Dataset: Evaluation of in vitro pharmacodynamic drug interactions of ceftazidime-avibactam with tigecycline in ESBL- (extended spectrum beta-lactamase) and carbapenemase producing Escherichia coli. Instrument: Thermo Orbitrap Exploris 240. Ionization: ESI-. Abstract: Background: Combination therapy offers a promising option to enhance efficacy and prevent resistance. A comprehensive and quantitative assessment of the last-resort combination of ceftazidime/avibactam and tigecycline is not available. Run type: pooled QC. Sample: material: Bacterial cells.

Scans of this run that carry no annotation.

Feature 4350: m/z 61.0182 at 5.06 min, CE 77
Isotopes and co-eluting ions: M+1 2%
61.0182 100

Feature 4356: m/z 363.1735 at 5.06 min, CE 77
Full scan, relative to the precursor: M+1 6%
62.0199 8
72.0094 9
153.0653 43
170.0921 100
281.8553 9
292.0009 8
354.7156 8

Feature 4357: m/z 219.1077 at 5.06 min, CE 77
59.0140 10
84.0358 6
88.9074 6
91.8747 7
98.8904 7
137.1047 100
168.8677 6
212.7757 6

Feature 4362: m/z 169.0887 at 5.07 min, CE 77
72.0093 45
108.0726 15
152.0622 100
169.0889 53

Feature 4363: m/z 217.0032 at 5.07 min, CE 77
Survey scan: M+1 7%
59.0139 100
83.9460 4
150.8556 3
174.9929 30
217.0038 8

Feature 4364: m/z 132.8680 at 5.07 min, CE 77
119.5326 2
124.8436 2
132.8681 100

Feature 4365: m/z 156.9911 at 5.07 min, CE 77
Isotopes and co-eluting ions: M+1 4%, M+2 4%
47.3323 12
59.0139 100
62.3538 11
63.2233 10
71.3464 11
94.5518 12
124.3124 11

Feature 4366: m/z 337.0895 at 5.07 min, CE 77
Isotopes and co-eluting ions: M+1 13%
61.9884 100
105.4558 48
143.9398 55
152.5053 55
162.3958 52
268.2401 49

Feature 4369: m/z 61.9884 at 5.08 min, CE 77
45.9935 7
61.9884 100

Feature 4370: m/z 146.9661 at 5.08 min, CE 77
45.9935 4
61.9884 100

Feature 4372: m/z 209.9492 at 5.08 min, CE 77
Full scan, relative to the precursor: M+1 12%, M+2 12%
61.9885 100
87.3318 5
138.3598 6
171.1414 6
209.9488 10

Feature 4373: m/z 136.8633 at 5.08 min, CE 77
46.0017 22
90.0954 28
136.8632 100

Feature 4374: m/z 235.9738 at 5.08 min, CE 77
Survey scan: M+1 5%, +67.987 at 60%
59.0139 100
84.6793 13
90.7391 12
98.7620 11
131.8759 13
187.6252 14

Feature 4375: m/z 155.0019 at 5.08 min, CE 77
40.0087 99
43.9462 89
96.8923 97
143.1275 100

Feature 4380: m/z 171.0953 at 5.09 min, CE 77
69.9522 10
72.0096 14
73.0129 23
154.0692 100
171.0952 71

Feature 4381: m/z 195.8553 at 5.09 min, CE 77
50.2815 4
61.9884 100
65.0784 6
82.0965 5

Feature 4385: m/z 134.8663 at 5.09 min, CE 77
93.9075 2
98.0612 2
99.9262 4
134.8656 100

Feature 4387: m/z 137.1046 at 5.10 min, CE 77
90.0960 1
137.1047 100

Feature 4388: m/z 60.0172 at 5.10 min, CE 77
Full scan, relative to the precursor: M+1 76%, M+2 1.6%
60.0173 100

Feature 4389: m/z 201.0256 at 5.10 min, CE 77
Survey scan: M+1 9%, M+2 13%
59.0139 100
61.9886 2
157.0363 7
201.0255 9

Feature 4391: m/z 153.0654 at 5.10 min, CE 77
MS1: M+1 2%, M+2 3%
57.9312 49
76.0088 48
109.0759 100
153.0645 79

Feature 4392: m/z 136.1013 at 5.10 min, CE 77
65.6311 3
69.6268 3
97.0550 3
136.1012 100

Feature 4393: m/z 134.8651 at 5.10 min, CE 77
46.0714 2
99.9261 4
120.0349 2
134.8657 100

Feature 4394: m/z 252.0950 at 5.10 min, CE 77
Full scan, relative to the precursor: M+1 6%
53.9841 12
95.9104 11
153.0658 54
170.0923 100

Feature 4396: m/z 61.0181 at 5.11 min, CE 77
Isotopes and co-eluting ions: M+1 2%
61.0182 100

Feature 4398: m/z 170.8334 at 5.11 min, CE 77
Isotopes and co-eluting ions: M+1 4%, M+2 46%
79.9384 8
153.0654 8
154.0691 33
170.8336 100

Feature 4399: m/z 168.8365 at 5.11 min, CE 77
72.0093 55
152.0625 65
156.0895 14
168.8362 100

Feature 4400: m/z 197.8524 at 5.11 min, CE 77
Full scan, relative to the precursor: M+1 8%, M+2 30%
45.9934 5
61.9885 100
74.0015 5
101.0379 4
197.8552 4

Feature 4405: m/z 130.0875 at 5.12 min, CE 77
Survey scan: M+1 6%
84.0821 1
130.0876 100

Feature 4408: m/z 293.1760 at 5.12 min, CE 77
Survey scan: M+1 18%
57.0302 3
71.0140 8
95.1260 3
103.8854 3
192.1156 6
218.0971 3
220.1470 45
221.1547 100
236.1053 52
249.1871 3

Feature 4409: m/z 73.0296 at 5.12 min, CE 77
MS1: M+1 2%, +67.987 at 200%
69.1220 4
73.0296 100

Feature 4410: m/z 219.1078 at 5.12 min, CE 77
59.0139 7
95.2677 3
121.4791 4
137.1047 100
206.0999 4

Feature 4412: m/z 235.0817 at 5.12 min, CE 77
59.0140 62
60.9826 9
97.9391 9
137.1047 100

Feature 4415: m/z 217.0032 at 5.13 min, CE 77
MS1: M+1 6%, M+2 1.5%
59.0139 100
105.9380 4
174.9927 29
217.0020 5

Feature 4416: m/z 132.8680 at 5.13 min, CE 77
48.9321 2
85.6112 2
104.5507 2
122.1867 2
132.8681 100

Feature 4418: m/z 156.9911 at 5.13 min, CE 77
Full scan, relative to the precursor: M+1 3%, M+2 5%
51.0206 8
59.0140 100
79.0193 7
82.0915 8

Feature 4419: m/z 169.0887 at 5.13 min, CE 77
72.0094 46
152.0627 100
169.0887 60

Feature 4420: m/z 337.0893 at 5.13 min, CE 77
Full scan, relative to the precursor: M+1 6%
61.9886 100
70.7833 77
169.5589 68

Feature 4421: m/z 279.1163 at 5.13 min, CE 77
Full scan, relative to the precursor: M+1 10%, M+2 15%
59.0141 21
63.9516 10
98.9211 11
137.1045 100
170.9049 12
235.0921 12

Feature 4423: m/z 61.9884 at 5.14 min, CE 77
45.9935 6
61.9884 100

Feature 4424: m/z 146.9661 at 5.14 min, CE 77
45.9935 5
61.9885 100

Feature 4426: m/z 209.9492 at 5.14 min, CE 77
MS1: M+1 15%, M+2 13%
61.9884 100
79.2473 3
95.7365 4
144.0403 4
206.6745 3
209.9506 14

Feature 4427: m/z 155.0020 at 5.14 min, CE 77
48.2851 92
152.9956 100

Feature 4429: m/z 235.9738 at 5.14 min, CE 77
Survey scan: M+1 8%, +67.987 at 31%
59.0139 100
187.0430 12
192.1158 16

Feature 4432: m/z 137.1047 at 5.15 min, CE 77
46.0015 1
90.0957 1
137.1048 100

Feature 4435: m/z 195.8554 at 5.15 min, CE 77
49.4649 5
61.9885 100
73.2738 4
88.8298 6
93.0854 4
98.9478 5
154.6393 4

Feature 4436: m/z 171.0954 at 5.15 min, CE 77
48.0167 25
73.0127 50
97.9876 30
154.0693 100
171.0971 58

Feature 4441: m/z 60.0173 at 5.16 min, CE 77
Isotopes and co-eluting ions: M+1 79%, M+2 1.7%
60.0173 100

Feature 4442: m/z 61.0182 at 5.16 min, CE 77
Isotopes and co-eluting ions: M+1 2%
61.0182 100

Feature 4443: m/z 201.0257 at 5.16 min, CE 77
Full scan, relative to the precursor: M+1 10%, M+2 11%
59.0139 100
157.0358 7
201.0258 5

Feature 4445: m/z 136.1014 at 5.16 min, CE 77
40.6771 2
124.0568 2
132.2188 2
136.1013 100

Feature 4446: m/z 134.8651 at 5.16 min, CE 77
46.6748 2
52.7151 2
70.6790 2
93.1972 2
133.0031 2
134.8656 100

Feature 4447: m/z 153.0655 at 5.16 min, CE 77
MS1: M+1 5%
41.7451 83
43.2529 89
54.1853 82
57.2775 83
65.9747 87
66.8346 87
67.1166 80
67.3384 100
75.6497 70
78.0841 76
134.7850 79
147.9537 84

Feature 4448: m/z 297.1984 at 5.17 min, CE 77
51.9811 6
58.9290 5
73.0380 7
137.1048 100
187.9110 6
214.2593 5

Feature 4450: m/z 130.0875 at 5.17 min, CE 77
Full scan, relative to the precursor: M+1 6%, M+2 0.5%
84.0821 1
130.0876 100

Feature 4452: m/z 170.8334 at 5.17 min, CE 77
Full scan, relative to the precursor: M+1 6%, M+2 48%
79.0628 8
154.0694 19
170.8338 100

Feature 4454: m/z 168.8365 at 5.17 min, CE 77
72.0090 13
92.9477 9
152.0627 28
168.8367 100

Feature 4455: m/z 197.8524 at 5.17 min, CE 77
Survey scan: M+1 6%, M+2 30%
61.9885 100
74.0716 3
91.9251 4
123.0233 4

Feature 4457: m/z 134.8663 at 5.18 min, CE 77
40.9658 2
134.8655 100

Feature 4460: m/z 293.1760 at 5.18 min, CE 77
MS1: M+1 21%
71.0141 7
78.9393 2
148.0532 3
192.1166 8
193.1595 5
196.8993 3
220.1472 48
221.1548 100
236.1058 76
293.1782 3
